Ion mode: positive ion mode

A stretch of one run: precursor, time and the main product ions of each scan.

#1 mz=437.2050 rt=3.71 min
strong (>30%): 437.2084
medium (5-30%): 248.1165 117.0715 230.1015 337.8220
weak (<5%): 120.0851 220.1310 176.9649 183.0750 200.1335 231.0493 281.1991 231.1048 157.0035 208.1343 273.1065 307.0936 187.1054

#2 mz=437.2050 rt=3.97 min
strong (>30%): 437.2039
medium (5-30%): 100.0783 163.0457 297.1566 278.9157
weak (<5%): 150.1035 221.9443 279.1965 152.0368 149.1321 199.1254 243.1322 377.1813 87.0276 156.1070 146.0626 252.9659 265.1826

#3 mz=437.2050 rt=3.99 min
strong (>30%): 437.2030
medium (5-30%): 349.1768 285.0431 224.2512 198.1079 240.1201 310.2015 178.1683 289.9114 197.1591 329.0981 272.8531 366.3175 132.0916 146.1154 358.8452 103.9572 210.2027

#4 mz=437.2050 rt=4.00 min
strong (>30%): 437.2036
medium (5-30%): 141.1089 95.0863 317.2715 336.1688 316.9082 356.1491 111.0570 145.0884 156.1001 276.1859 289.9142 296.1749 319.1547 103.0617 142.0902
weak (<5%): 136.0467 249.8505

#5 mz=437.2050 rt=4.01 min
strong (>30%): 437.2065
medium (5-30%): 109.0659 243.2233 352.0635 79.0614 105.0749 135.0835 346.1995 256.1026 155.0936 218.9406 269.0338 314.0654 144.0835
weak (<5%): 71.0521 314.8991 84.0529 231.1054

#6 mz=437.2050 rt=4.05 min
strong (>30%): 437.2029
medium (5-30%): 303.1274 383.2190 306.0769 333.9134 409.1226 296.2715 135.0969 173.0749 278.2687 161.1058 91.0611 103.0602 149.1331 268.3074 345.2720 162.0976 209.0700

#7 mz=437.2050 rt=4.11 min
strong (>30%): 437.2046
medium (5-30%): 361.8149 411.3819 284.7773 228.0817 157.1080 167.0887 327.7783 180.1132 303.1189 240.2418 222.0899 152.0637 194.1002 114.0417 270.2546 97.9712 131.0549

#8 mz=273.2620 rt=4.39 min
strong (>30%): 230.2563
medium (5-30%): 213.2438 231.2576 212.2468 187.9188 71.0898 255.2531 85.1061 130.9023 193.8701
weak (<5%): 257.2616 146.1137 118.0488 132.9899 58.0658 134.9006 210.8942 87.0574

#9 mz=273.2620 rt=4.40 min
strong (>30%): 230.2573 212.2443
medium (5-30%): 255.2540 231.2549 71.0861 87.0590 256.2585 148.9315 198.9525 120.0384 162.0376 213.2541
weak (<5%): 258.9022 120.0491 175.9096 141.1274 143.0792 173.0761

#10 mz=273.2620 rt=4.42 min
strong (>30%): 230.2557
medium (5-30%): 231.2535 145.0816 212.2440 147.9139 130.9080 91.0568 149.9294 95.0898 92.0578 232.2596 200.1251 189.9009 87.0604 159.1206 132.9571 234.1505 71.0886

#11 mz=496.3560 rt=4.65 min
strong (>30%): 184.0798 104.1117
medium (5-30%): 86.1005 125.0041 329.1950 71.0710 266.2579 185.0874
weak (<5%): 140.1114 174.0737 166.0605 220.2159 267.2629 131.0878 284.2607

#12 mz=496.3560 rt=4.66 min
strong (>30%): 184.0792 104.1106
medium (5-30%): 125.0063 86.1001 166.0663 266.2555 246.0833 140.1144 284.2666
weak (<5%): 224.2443 185.0804 98.9856 212.2271 60.0856 185.1385 188.0164 267.2558

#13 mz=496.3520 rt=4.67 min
strong (>30%): 184.0800 104.1110
medium (5-30%): 86.0994 125.0060 166.0675 485.9749 284.2637
weak (<5%): 290.1026 185.0885 140.1181 173.8567 80.9786 266.2707 70.0682 200.1161

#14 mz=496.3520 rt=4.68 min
strong (>30%): 184.0796 104.1104
medium (5-30%): 86.1006 125.0036 313.2927 185.0814
weak (<5%): 284.2628 98.9839

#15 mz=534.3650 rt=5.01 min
strong (>30%): 534.3652 137.0726
medium (5-30%): 308.1298 310.8946 420.2838 456.7984 290.1281 315.2821 136.1132 309.1323
weak (<5%): 361.2151 152.0385 474.8223 291.1312 475.8241 311.1811 120.1038 179.0882

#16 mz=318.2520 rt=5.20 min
strong (>30%): 170.1025 171.1111
medium (5-30%): 156.0892 167.0681 209.8725 184.1220 150.0741 157.0930 103.0575 173.1189 281.0688 143.0902 214.0934 220.0986 167.9254 207.0376 172.1142 265.0354

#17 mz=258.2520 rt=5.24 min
strong (>30%): 72.0495 230.2557 212.2453 240.2447
medium (5-30%): 200.9301 57.0758 71.0888 173.0990 118.9231 136.9379 129.0686 155.0880 145.0599 83.0889 74.0561 86.0569 156.9656 198.9379

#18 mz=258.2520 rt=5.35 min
strong (>30%): 230.2559
medium (5-30%): 240.2361 212.2416 140.0526 173.0987 188.1122 199.9421 189.1167 168.0715 231.2576 198.9469 146.0619 118.9343 189.1578 144.0163 181.9984 213.2478 142.0688

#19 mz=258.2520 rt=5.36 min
strong (>30%): 72.0470 230.2577 212.2424 240.2391
medium (5-30%): 140.0496 71.0897 90.0561 200.9323 133.9745 69.0733 78.0051 140.0650 73.0520 85.1029 189.1249 138.9600 204.1510 161.9204

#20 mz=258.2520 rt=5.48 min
strong (>30%): 72.0482 230.2549
medium (5-30%): 240.2451 231.2661 71.0891 212.2484 218.9421 213.2477 69.0798 183.1237 107.0555 69.0441 159.1236 162.0639 57.0792 219.9209 185.0574
weak (<5%): 85.1083

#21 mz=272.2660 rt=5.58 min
strong (>30%): 230.2546
medium (5-30%): 212.2467 87.0482 231.2587 86.0630
weak (<5%): 240.0211 228.0201 173.0288 184.0243 143.0502

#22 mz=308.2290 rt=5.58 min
strong (>30%): 209.8812 227.8913
medium (5-30%): 210.8840 211.8778 245.9021 207.8871 250.9091 228.8927
weak (<5%): 192.8751

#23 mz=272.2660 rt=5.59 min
strong (>30%): 230.2565 212.2449
medium (5-30%): 231.2576 87.0475 86.0635 213.2498 172.0328
weak (<5%): 157.0091 254.2623 184.0298 140.0499

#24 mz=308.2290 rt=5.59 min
strong (>30%): 209.8809 227.8900
medium (5-30%): 210.8836 192.8746 211.8797 207.8786 250.9062
weak (<5%): 228.9048 238.0164 86.0676 268.9243

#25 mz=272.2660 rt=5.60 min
strong (>30%): 230.2551 212.2467
medium (5-30%): 87.0493 231.2565 254.2569 86.0647 71.0881
weak (<5%): 212.1509 85.1039 187.0186 240.0155 159.0208

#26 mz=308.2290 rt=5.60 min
strong (>30%): 209.8808
medium (5-30%): 227.8915 210.8837 250.9085 245.9014
weak (<5%): 207.8882

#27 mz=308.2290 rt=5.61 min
strong (>30%): 209.8805 227.8934
medium (5-30%): 210.8857 250.9067 228.8914 207.8878
weak (<5%): 211.8741 245.9026

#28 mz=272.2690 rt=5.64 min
strong (>30%): 230.2572 212.2459
medium (5-30%): 231.2572 213.2540 148.9234 87.0488 254.2533 172.0242 140.0547
weak (<5%): 212.0305 86.0659 159.0336 71.0913 173.9370

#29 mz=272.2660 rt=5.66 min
strong (>30%): 230.2554
medium (5-30%): 212.2451 140.0540 86.0640 231.2573 184.0207 87.0482 184.0429 186.0259 231.2768
weak (<5%): 240.0155 172.0409 200.0264 213.2439 150.9212 103.9580 145.0190 164.9550

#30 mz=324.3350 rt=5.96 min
strong (>30%): 209.8797 227.8936
medium (5-30%): 245.9033 207.8836 225.9007 84.0409 147.0693 223.0155 159.0855 263.9164 83.0548 210.1914 227.1126
weak (<5%): 98.9878 164.9330 105.0706 131.0782 264.2436
